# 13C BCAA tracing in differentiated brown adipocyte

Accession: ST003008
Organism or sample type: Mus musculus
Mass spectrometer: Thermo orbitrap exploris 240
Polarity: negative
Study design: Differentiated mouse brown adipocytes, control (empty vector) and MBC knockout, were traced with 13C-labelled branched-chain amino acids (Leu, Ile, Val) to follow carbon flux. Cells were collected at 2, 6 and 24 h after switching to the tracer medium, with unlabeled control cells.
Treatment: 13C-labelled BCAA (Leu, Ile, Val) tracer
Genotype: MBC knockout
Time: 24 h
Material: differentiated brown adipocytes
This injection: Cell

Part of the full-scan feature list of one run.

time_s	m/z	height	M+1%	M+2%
452	274.992	1.1e5	-	-
453	235.954	7.8e5	-	-
453	313.931	3.1e5	20	11
453	440.132	2.7e5	-	-
453	116.929	2.3e5	-	-
453	219.563	1.4e5	-	-
454	172.958	7.6e5	-	-
454	225.099	1.6e5	-	-
454	154.947	1.1e5	-	-
454	173.957	8.3e4	-	-
454	232.925	7.4e4	-	-
455	179.038	1.5e5	-	-
455	232.979	1.3e5	-	-
455	196.994	8.0e4	-	-
456	188.020	6.8e4	-	-
457	155.002	8.9e5	-	-
457	85.029	6.8e5	-	-
457	111.009	6.8e5	-	-
457	130.023	5.6e5	-	-
457	563.124	4.9e5	35	26
457	200.945	2.9e5	-	-
457	537.097	2.8e5	-	-
457	86.033	1.4e5	-	-
457	131.026	1.4e5	-	-
457	112.012	1.3e5	-	-
457	356.881	1.3e5	-	-
457	282.948	1.1e5	-	-
457	354.881	1.1e5	-	-
457	428.059	7.9e4	-	-
457	346.055	5.6e5	12	-
457	179.056	2.7e5	-	-
457	444.023	2.2e5	-	-
457	661.091	1.9e5	-	-
457	238.891	1.8e5	-	-
457	202.072	1.1e5	-	-
457	352.832	9.1e4	-	-
457	260.873	8.9e4	-	-
457	118.942	7.1e4	-	-
457	635.065	6.9e4	-	-
458	314.877	8.8e5	-	-
458	336.859	6.1e5	-	-
458	292.895	3.4e5	-	-
458	218.905	2.3e5	-	-
458	97.959	2.2e5	-	-
458	121.089	2.2e5	-	-
458	232.883	1.4e5	-	-
458	429.058	1.1e5	-	-
458	203.074	1.0e5	-	-
459	704.042	7.8e5	31	-
459	112.986	7.2e5	-	-
459	254.894	5.7e5	-	-
459	302.534	4.4e5	-	-
459	127.031	3.0e5	-	-
459	143.035	2.5e5	-	-
459	98.964	2.5e5	-	-
459	416.022	1.0e5	-	-
459	203.087	8.9e4	-	-
459	164.072	7.8e4	-	-
459	303.036	7.8e4	-	-
459	79.957	6.8e4	-	-
460	252.915	7.9e5	-	-
460	119.035	4.9e5	-	-
460	101.052	3.8e5	8	-
460	251.959	3.3e5	-	-
460	73.029	2.9e5	-	-
460	252.943	2.4e5	-	-
460	726.024	2.4e5	28	16
460	193.045	1.6e5	-	-
460	178.963	1.4e5	-	-
460	253.914	7.5e4	-	-
461	266.958	8.2e5	-	-
461	270.925	4.3e5	-	-
461	261.002	3.7e5	-	-
461	352.045	3.2e5	-	-
461	628.056	2.5e5	31	-
461	312.856	1.9e5	-	-
461	290.956	1.5e5	-	-
461	153.991	1.4e5	-	-
461	310.855	1.4e5	-	-
461	306.857	1.3e5	-	-
461	309.856	1.3e5	-	-
461	390.991	9.7e4	-	-
461	308.855	8.7e4	-	-
461	312.972	7.0e4	-	-
462	88.988	6.5e5	3	-
462	343.020	6.4e5	-	-
462	341.004	4.1e5	-	-
462	270.932	4.1e5	-	-
462	248.984	3.6e5	-	-
462	168.991	2.9e5	-	-
462	305.028	2.7e5	-	-
462	314.965	2.4e5	-	-
462	760.069	2.1e5	-	-
462	253.010	1.8e5	-	-
462	246.968	1.4e5	-	-
462	154.975	1.4e5	-	-
462	308.978	1.1e5	-	-
462	496.074	9.9e4	-	-
462	856.098	9.4e4	-	-
462	324.946	8.8e4	-	-
462	304.044	8.4e4	-	-
462	212.963	7.8e4	-	-
462	234.002	6.8e4	-	-
463	155.002	9.2e5	-	-
463	540.054	7.2e5	17	-
463	744.105	5.4e5	28	-
463	191.020	4.4e5	18	11
463	226.996	3.9e5	-	-
463	73.568	2.4e5	-	-
463	662.604	1.8e5	-	-
463	337.035	1.7e5	-	-
463	834.116	1.6e5	-	-
463	684.084	1.5e5	-	-
463	326.961	1.4e5	-	-
463	306.077	1.0e5	19	-
463	424.049	8.4e4	-	-
463	784.098	6.9e4	-	-
463	236.988	7.7e5	8	4
463	132.030	3.4e5	-	-
463	535.037	2.5e5	-	-
463	377.066	2.5e5	-	-
463	235.992	2.1e5	-	-
463	136.024	1.1e5	-	-
463	305.045	8.7e4	-	-
464	290.099	7.5e4	-	-
465	189.052	5.6e5	8	-
465	415.062	5.5e5	-	-
465	101.024	3.3e5	-	-
465	138.980	2.4e5	-	-
465	497.065	1.7e5	-	-
465	179.038	1.5e5	-	-
465	240.871	1.1e5	-	-
465	238.870	8.3e4	-	-
465	237.871	7.7e4	-	-
465	431.026	7.0e4	-	-
466	196.074	6.9e4	-	-
467	278.001	2.6e5	-	-
467	146.966	1.3e5	-	-
467	196.994	1.2e5	-	-
467	232.925	8.9e4	-	-
467	299.006	8.9e4	-	-
467	314.931	7.8e4	-	-
467	237.950	7.8e4	-	-
467	181.009	7.4e4	-	-
467	235.954	1.1e6	-	-
467	172.958	1.0e6	-	-
467	313.931	4.0e5	-	-
467	613.140	2.3e5	-	-
467	223.020	1.9e5	-	-
467	208.935	1.8e5	-	-
467	232.979	1.7e5	-	-
467	154.947	1.3e5	-	-
467	246.981	1.2e5	-	-
467	283.029	1.1e5	-	-
467	173.957	1.1e5	13	-
467	305.023	7.8e4	-	-
467	210.932	7.4e4	-	-
467	180.064	6.9e4	-	-
468	323.029	2.3e5	15	-
469	216.957	1.8e5	-	-
469	621.086	1.0e5	-	-
469	210.972	7.5e4	-	-
470	78.959	9.0e5	-	-
470	96.970	7.1e5	-	-
470	443.046	6.8e5	9	-
470	192.018	4.2e5	-	-
470	566.123	4.0e5	35	27
470	654.083	3.3e5	-	-
470	288.006	2.6e5	-	-
470	319.044	1.8e5	-	-
470	288.950	1.5e5	-	-
470	294.935	1.3e5	-	-
470	174.937	1.3e5	-	-
470	301.033	1.2e5	-	-
470	248.984	1.1e5	-	-
470	603.075	1.0e5	-	-
470	382.042	7.4e4	-	-
470	351.969	7.3e4	-	-
470	310.855	6.9e4	-	-
470	305.045	6.9e4	-	-
470	300.049	6.8e4	-	-
471	88.988	7.6e5	-	-
471	191.020	7.4e5	11	12
471	112.986	6.4e5	-	-
471	314.965	3.7e5	-	-
471	154.975	3.4e5	-	-
471	118.999	3.3e5	-	-
471	136.965	2.9e5	-	-
471	232.952	2.1e5	-	-
471	776.084	2.1e5	-	-
471	798.066	2.0e5	21	-
471	465.028	1.8e5	-	-
471	676.065	1.4e5	-	-
471	307.997	1.4e5	-	-
471	378.995	1.1e5	-	-
471	313.969	1.1e5	-	-
471	291.084	8.8e4	-	-
471	312.856	8.8e4	-	-
471	247.984	8.1e4	-	-
472	205.035	1.0e6	13	-
472	207.042	7.2e5	-	-
472	236.988	6.3e5	8	3
472	314.014	3.3e5	-	-
472	235.992	1.7e5	-	-
472	303.084	1.5e5	-	-
472	310.930	1.2e5	-	-
472	396.016	9.9e4	-	-
472	312.019	9.5e4	-	-
472	455.047	8.0e4	-	-
472	329.988	7.8e4	-	-
472	262.954	7.2e4	-	-
472	127.031	7.2e4	-	-
472	211.055	8.0e4	-	-
473	236.023	5.8e5	-	-
473	587.030	3.5e5	18	7
473	129.019	1.5e5	-	-
473	189.040	9.9e4	-	-
473	297.004	8.5e4	-	-
474	445.053	9.0e5	12	-
474	289.068	4.4e5	-	-
474	467.035	2.0e5	-	-
474	271.057	1.0e5	-	-
474	260.041	7.6e4	-	-
475	175.025	3.4e5	-	-
476	172.958	1.1e6	-	-
476	359.064	4.5e5	16	12
476	441.067	1.4e5	-	-
477	154.062	2.3e5	-	-
477	247.990	7.7e4	-	-
478	99.006	2.3e5	-	-
479	354.061	6.8e5	15	10
479	208.935	2.4e5	-	-
479	376.043	1.7e5	17	-
479	398.025	9.3e4	-	-
479	210.932	9.2e4	-	-
479	237.950	8.8e4	-	-
480	588.075	1.6e5	-	-
480	143.991	7.2e4	-	-
481	278.001	3.1e5	-	-
481	246.981	1.3e5	-	-
481	174.955	8.9e4	-	-
481	181.009	8.7e4	-	-
481	263.013	8.5e4	-	-
482	313.931	5.9e5	17	11
482	232.979	2.1e5	-	-
482	146.966	1.6e5	-	-
482	173.957	1.4e5	17	-
482	305.023	1.1e5	-	-
482	381.009	7.0e4	-	-
482	179.056	2.0e5	-	-
482	259.022	1.3e5	-	-
483	117.019	5.4e5	11	10
483	232.925	1.3e5	-	-
484	426.022	3.4e5	10	-
484	161.009	2.6e5	12	12
484	88.040	2.3e5	-	-
484	677.113	1.2e5	19	-
484	448.004	8.4e4	-	-
485	166.975	1.7e5	-	-
485	184.986	9.0e4	-	-
486	154.975	1.0e6	2	-
486	205.035	6.2e5	-	-
486	232.952	3.4e5	-	-
486	78.959	1.9e5	-	-
486	261.073	1.9e5	-	-
486	176.957	1.1e5	-	-
486	258.960	9.6e4	-	-
487	338.067	1.9e5	-	-
487	247.057	1.6e5	-	-
487	362.050	7.6e4	-	-
488	196.976	2.4e5	-	-
488	179.038	1.4e5	-	-
488	233.957	7.3e4	-	-
489	96.970	5.8e5	-	-
489	158.993	1.4e5	-	-
490	178.973	2.7e5	-	-
490	173.009	2.2e5	19	13
490	412.068	8.7e4	-	-
492	205.035	6.2e5	-	-
492	121.089	2.0e5	-	-
492	260.976	1.3e5	-	-
492	402.995	1.1e5	-	-
492	282.958	1.1e5	-	-
492	184.002	6.7e4	-	-
492	207.042	5.0e5	-	-
492	101.024	3.1e5	-	-
492	289.116	1.5e5	-	-
492	189.004	9.9e4	-	-
492	112.012	9.5e4	-	-
493	441.033	7.4e4	-	-
494	140.012	2.9e5	-	-
494	222.015	1.6e5	-	-
494	304.018	8.1e4	-	-
494	610.113	6.7e4	-	-
495	96.970	6.7e5	-	-
496	259.022	1.8e5	-	-
496	155.002	1.0e6	-	-
496	111.009	5.5e5	-	-
496	292.947	4.3e5	-	-
496	372.970	3.1e5	-	-
496	601.009	3.0e5	-	-
496	88.040	2.5e5	-	-
496	87.009	2.2e5	-	-
496	293.997	1.3e5	-	-
496	425.080	1.1e5	25	-
498	201.026	6.4e5	-	-
498	178.973	2.5e5	-	-
498	111.020	1.2e5	-	-
501	625.948	6.7e4	-	-
501	205.035	7.1e5	-	-
501	527.971	4.8e5	12	-
501	136.965	4.2e5	-	-
501	587.979	4.1e5	22	12
501	232.952	2.3e5	-	-
501	87.009	2.1e5	9	-
501	312.919	1.7e5	-	-
501	263.475	1.6e5	-	-
501	549.953	1.5e5	-	-
501	609.961	1.5e5	30	-
501	293.486	1.3e5	18	-
501	174.992	1.1e5	-	-
501	202.073	9.2e4	-	-
501	625.935	7.6e4	-	-
502	234.941	5.8e5	-	-
503	179.038	1.5e5	-	-
504	188.952	1.1e5	-	-
504	400.955	8.1e4	-	-
504	235.992	7.5e4	-	-
505	236.988	2.7e5	-	-
505	313.924	2.2e5	-	-
505	521.984	2.0e5	-	-
505	742.069	8.5e4	-	-
505	611.145	9.0e5	43	28
505	305.069	2.8e5	29	-
505	633.127	2.2e5	36	-
505	168.043	1.1e5	-	-
505	667.065	9.9e4	-	-
505	655.109	7.3e4	-	-
506	482.961	6.5e5	9	-
506	521.000	4.1e5	9	-
506	242.080	3.4e5	-	-
506	503.973	2.2e5	-	-
506	504.943	9.8e4	-	-
506	206.039	9.6e4	-	-
506	564.952	9.1e4	-	-
507	207.042	5.4e5	-	-
507	294.994	5.3e5	-	-
507	119.035	4.6e5	-	-
507	372.961	3.5e5	-	-
507	154.975	3.3e5	-	-
507	136.965	2.7e5	-	-
507	96.960	2.4e5	-	-
507	87.009	2.3e5	-	-
507	502.989	2.1e5	10	-
507	78.959	1.7e5	-	-
507	191.025	1.5e5	12	-
507	134.047	1.4e5	-	-
507	196.895	1.0e5	-	-
507	542.981	9.8e4	-	-
507	373.945	9.3e4	-	-
507	143.916	8.3e4	-	-
507	312.019	8.1e4	-	-
507	602.990	7.3e4	-	-
507	297.001	7.1e4	-	-
507	454.951	6.8e4	-	-
507	394.942	6.7e4	-	-
508	372.970	4.4e5	14	16
508	298.913	3.8e5	-	-
508	316.924	2.4e5	-	-
508	191.014	1.4e5	-	-
508	314.965	1.4e5	-	-
508	371.974	1.1e5	-	-
508	330.902	1.0e5	-	-
508	338.905	9.2e4	-	-
508	372.913	8.5e4	-	-
508	270.925	7.3e4	-	-
509	518.984	1.5e5	-	-
509	234.914	1.1e5	-	-
509	190.949	7.7e4	-	-
509	191.027	7.0e4	-	-
510	497.972	9.7e4	-	-
510	479.962	7.3e4	-	-
510	116.929	5.0e5	-	-
510	174.947	3.2e5	-	-
510	252.924	2.5e5	-	-
510	273.883	2.1e5	-	-
510	179.056	2.1e5	-	-
510	481.977	8.8e4	-	-
510	78.919	7.0e4	-	-
511	346.933	8.1e4	-	-
511	312.891	7.6e4	-	-
511	537.978	7.3e4	-	-
512	314.908	4.6e5	-	-
512	173.009	1.9e5	-	-
512	191.015	1.3e5	-	-
512	176.936	1.3e5	-	-
512	338.988	8.0e4	-	-
512	348.912	6.9e4	-	-
513	136.965	9.6e5	3	-
513	310.930	2.9e5	-	-
